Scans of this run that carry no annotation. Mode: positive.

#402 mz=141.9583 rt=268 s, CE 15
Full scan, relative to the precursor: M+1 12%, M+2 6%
> 50 %: 137.0590 / 128.0617 / 115.0564 / 103.9549 / 103.0076 / 102.9956 / 102.9157 / 102.0139 / 100.9577. 15–50 %: 105.1060.

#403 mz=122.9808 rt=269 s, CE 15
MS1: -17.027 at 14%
> 50 %: 121.3216. 15–50 %: 104.9553.

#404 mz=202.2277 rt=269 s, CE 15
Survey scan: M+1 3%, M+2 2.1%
> 50 %: 176.0689 / 143.2020 / 120.9521.

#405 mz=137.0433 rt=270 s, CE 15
> 50 %: 120.0340.

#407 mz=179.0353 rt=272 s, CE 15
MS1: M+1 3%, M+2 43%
> 50 %: 120.9818 / 105.9544 / 103.9559. 15–50 %: 145.0207 / 140.9939 / 122.9801 / 120.9777 / 119.0000. 4–15 %: 144.0224 / 133.0469.

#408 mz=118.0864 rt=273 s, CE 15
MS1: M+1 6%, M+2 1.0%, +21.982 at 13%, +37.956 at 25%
> 50 %: 118.0882 / 118.0841.

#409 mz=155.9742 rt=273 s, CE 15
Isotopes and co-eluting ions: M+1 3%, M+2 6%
> 50 %: 117.0553. 15–50 %: 141.0697 / 138.0459 / 130.0643.

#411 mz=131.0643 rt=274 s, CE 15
> 50 %: 130.0464.

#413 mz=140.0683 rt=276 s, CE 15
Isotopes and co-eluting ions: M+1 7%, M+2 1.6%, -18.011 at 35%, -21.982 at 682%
> 50 %: 133.1671 / 126.9975 / 124.0002. 15–50 %: 118.1527 / 115.0710.

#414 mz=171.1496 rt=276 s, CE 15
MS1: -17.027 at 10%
> 50 %: 154.9805 / 112.9518. 15–50 %: 157.0853 / 157.0443 / 155.0866 / 147.9966 / 120.9531 / 115.9462 / 114.9485.

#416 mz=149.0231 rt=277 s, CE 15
> 50 %: 131.0666.

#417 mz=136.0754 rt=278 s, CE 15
> 50 %: 105.2200 / 105.1746. 15–50 %: 123.0914.

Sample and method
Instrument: Waters SYNAPT G2-S
